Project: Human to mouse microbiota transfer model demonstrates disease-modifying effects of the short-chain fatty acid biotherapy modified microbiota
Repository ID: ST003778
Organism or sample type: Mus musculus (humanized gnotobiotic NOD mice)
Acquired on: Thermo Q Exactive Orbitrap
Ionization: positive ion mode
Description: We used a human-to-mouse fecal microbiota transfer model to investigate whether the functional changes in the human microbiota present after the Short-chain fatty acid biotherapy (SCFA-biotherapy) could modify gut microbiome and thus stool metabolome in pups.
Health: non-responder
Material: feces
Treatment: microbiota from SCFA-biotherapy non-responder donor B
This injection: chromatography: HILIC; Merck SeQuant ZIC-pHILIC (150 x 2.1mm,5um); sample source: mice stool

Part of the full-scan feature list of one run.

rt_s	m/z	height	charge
675	350.1435	2.4e6	-
675	430.1572	1.9e6	-
675	266.1600	1.8e6	-
675	385.1606	1.6e6	-
676	128.0709	6.1e6	-
676	256.1300	3.9e6	-
676	236.1288	3.7e6	-
676	274.1279	3.3e6	-
676	291.1072	2.3e6	-
676	165.1027	2.0e6	-
676	379.1998	1.6e6	-
676	289.1736	1.6e6	-
676	255.0863	1.2e6	-
676	428.1764	1.2e6	-
676	370.1491	1.2e6	-
677	195.1134	3.3e6	1
677	211.0948	1.9e6	-
677	321.0758	1.6e6	-
677	335.1605	1.6e6	-
677	404.1559	1.3e6	-
677	334.1501	1.3e6	-
678	194.1182	4.7e6	-
678	272.1358	4.7e6	-
678	341.1695	2.8e6	-
678	191.1033	2.7e6	-
678	333.1548	2.6e6	-
678	188.1033	2.0e6	-
678	322.1290	1.4e6	-
678	302.2079	1.3e6	-
678	202.0716	1.2e6	-
678	322.1499	1.2e6	-
679	180.0872	2.0e6	-
679	356.1336	1.3e6	-
679	372.1416	1.2e6	-
679	375.1582	1.2e6	-
679	296.0744	3.2e6	-
679	331.1002	2.6e6	-
679	359.2404	2.0e6	-
679	245.1612	1.9e6	-
679	369.1655	1.9e6	-
